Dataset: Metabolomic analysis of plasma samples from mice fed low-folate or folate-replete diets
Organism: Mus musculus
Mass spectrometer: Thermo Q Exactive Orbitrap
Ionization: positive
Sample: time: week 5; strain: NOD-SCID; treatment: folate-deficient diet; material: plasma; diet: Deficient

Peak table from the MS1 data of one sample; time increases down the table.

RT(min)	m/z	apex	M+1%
9.18	212.087	4.9e5	-
9.18	290.076	4.4e5	-
9.18	782.727	4.3e5	-
9.18	249.144	3.8e5	-
9.18	868.844	3.1e5	-
9.18	487.089	2.9e5	-
9.18	165.051	2.3e5	-
9.20	822.748	7.6e5	-
9.22	646.818	3.3e5	-
9.22	751.195	2.8e5	-
9.24	782.884	7.7e5	-
9.24	676.083	6.7e5	-
9.24	357.107	6.0e5	-
9.24	331.111	5.8e5	-
9.24	783.757	5.4e5	-
9.24	808.580	5.3e5	-
9.24	653.650	5.1e5	-
9.24	144.066	2.9e5	-
9.24	194.085	2.7e5	-
9.26	112.087	7.5e5	-
9.26	652.388	7.4e5	-
9.26	715.757	6.7e5	-
9.26	653.606	6.0e5	-
9.26	286.151	5.5e5	-
9.26	782.830	5.4e5	-
9.26	676.264	4.6e5	-
9.26	875.128	4.5e5	-
9.28	744.344	7.6e5	-
9.28	679.923	6.7e5	-
9.28	653.520	4.7e5	-
9.28	751.643	4.4e5	-
9.28	680.185	3.6e5	-
9.28	225.054	3.0e5	-
9.30	710.919	7.7e5	-
9.30	191.040	6.2e5	-
9.30	676.310	5.8e5	-
9.30	315.127	5.2e5	-
9.30	829.119	4.5e5	-
9.30	294.060	3.8e5	-
9.30	893.004	3.0e5	-
9.31	763.246	6.4e5	-
9.31	110.027	5.5e5	-
9.31	835.602	3.9e5	-
9.31	674.898	3.8e5	-
9.31	170.096	3.3e5	-
9.31	653.692	3.0e5	-
9.33	919.484	4.8e5	-
9.33	784.857	4.8e5	-
9.33	103.955	2.8e5	-
9.35	130.089	7.3e5	-
9.35	781.961	6.8e5	-
9.35	358.164	6.2e5	-
9.35	679.880	5.2e5	-
9.35	787.762	4.4e5	-
9.35	173.092	3.6e5	-
9.35	130.058	3.4e5	-
9.37	708.420	5.7e5	-
9.37	522.120	4.5e5	-
9.37	823.118	4.5e5	-
9.37	121.966	3.7e5	-
9.37	166.097	3.3e5	-
9.37	165.113	2.9e5	-
9.39	708.229	6.9e5	-
9.39	190.119	6.4e5	-
9.39	676.355	5.2e5	-
9.39	420.014	3.0e5	-
9.41	714.377	6.2e5	-
9.41	742.137	4.8e5	-
9.41	679.837	4.5e5	-
9.41	750.441	3.8e5	-
9.43	750.536	7.1e5	-
9.43	646.773	4.3e5	-
9.43	795.057	4.3e5	-
9.43	127.021	2.5e5	-
9.45	708.276	7.3e5	-
9.45	711.012	6.6e5	-
9.45	676.220	4.4e5	-
9.45	130.046	4.3e5	-
9.45	626.079	3.7e5	-
9.47	875.178	4.3e5	-
9.47	376.050	2.5e5	-
9.47	360.150	2.3e5	-
9.49	167.048	6.4e5	-
9.49	501.065	5.6e5	-
9.49	108.011	5.0e5	-
9.49	652.299	4.3e5	-
9.49	273.018	3.7e5	-
9.49	87.055	3.5e5	-
9.49	683.312	2.7e5	-
9.49	715.900	2.3e5	-
9.51	398.032	7.7e5	-
9.51	652.343	3.8e5	-
9.51	189.113	2.4e5	-
9.51	398.020	2.4e5	-
9.51	853.495	2.2e5	-
9.53	743.592	4.2e5	-
9.53	716.512	3.5e5	-
9.53	130.159	1.9e5	-
9.55	365.105	7.4e5	-
9.55	750.097	4.0e5	-
9.55	742.188	2.9e5	-
9.55	484.106	2.5e5	-
9.55	803.522	1.7e5	-
9.57	204.134	7.0e5	-
9.57	651.552	5.5e5	-
9.57	781.509	4.4e5	-
9.57	868.457	4.2e5	-
9.57	826.217	4.0e5	-
9.57	101.060	3.9e5	-
9.57	789.413	3.6e5	-
9.57	295.096	3.1e5	-
9.57	706.844	2.6e5	-
9.57	676.037	2.5e5	-
9.57	751.543	2.4e5	-
9.57	192.168	2.4e5	-
9.57	219.134	2.2e5	-
9.57	652.474	2.0e5	-
9.57	86.060	2.0e5	-
9.57	307.026	1.9e5	-
9.59	683.359	4.5e5	-
9.59	803.229	3.0e5	-
9.59	679.836	2.9e5	-
9.59	652.213	2.8e5	-
9.59	919.545	2.7e5	-
9.59	823.277	2.7e5	-
9.59	663.369	2.1e5	-
9.59	316.982	1.7e5	-
9.61	750.153	4.9e5	-
9.61	782.062	4.9e5	-
9.61	680.055	3.9e5	-
9.61	653.607	3.3e5	-
9.61	226.116	2.3e5	-
9.61	242.125	1.8e5	-
9.61	369.351	1.6e5	-
9.61	186.124	1.6e5	-
9.63	715.806	2.6e5	-
9.63	714.470	2.6e5	-
9.63	683.088	2.3e5	-
9.63	751.245	1.8e5	-
9.65	245.161	2.7e5	-
9.65	782.618	2.4e5	-
9.66	680.010	5.5e5	-
9.66	708.468	3.2e5	-
9.66	190.071	2.6e5	-
9.66	708.183	2.5e5	-
9.66	652.430	2.4e5	-
9.66	787.913	2.1e5	-
9.66	212.053	1.8e5	-
9.68	826.111	4.1e5	-
9.68	683.223	3.7e5	-
9.68	868.569	3.5e5	-
9.68	745.630	3.5e5	-
9.68	783.758	2.1e5	-
9.68	618.181	2.0e5	-
9.68	128.953	1.9e5	-
9.68	168.044	1.8e5	-
9.70	781.661	6.8e5	-
9.70	743.489	3.7e5	-
9.70	651.720	3.4e5	-
9.70	868.789	2.5e5	-
9.70	797.115	2.3e5	-
9.72	750.249	3.3e5	-
9.72	607.610	3.2e5	-
9.72	780.549	2.3e5	-
9.72	405.199	1.8e5	-
9.72	252.048	1.3e5	-
9.74	708.372	4.1e5	-
9.74	758.829	2.6e5	-
9.74	809.584	2.1e5	-
9.74	716.467	2.0e5	-
9.74	651.594	2.0e5	-
9.76	708.325	3.6e5	-
9.76	853.494	2.7e5	-
9.78	88.039	5.5e5	-
9.78	868.457	3.4e5	-
9.78	445.164	2.9e5	-
9.78	710.191	2.3e5	-
9.78	270.064	1.8e5	-
9.80	76.039	6.9e5	-
9.80	606.941	5.4e5	110
9.80	600.283	4.8e5	-
9.80	822.749	4.4e5	-
9.80	868.624	4.3e5	-
9.80	743.688	3.8e5	-
9.80	899.919	3.6e5	-
9.80	150.014	3.6e5	-
9.80	310.056	3.3e5	-
9.80	708.419	3.2e5	-
9.80	893.002	2.4e5	-
9.82	710.920	5.3e5	-
9.82	329.149	4.4e5	-
9.82	653.651	4.4e5	-
9.82	384.114	3.9e5	-
9.82	216.063	3.0e5	-
9.82	714.517	2.9e5	-
9.82	711.056	2.9e5	-
9.82	203.223	2.1e5	-
9.82	365.206	1.8e5	-
9.84	781.962	6.8e5	-
9.84	749.991	3.9e5	-
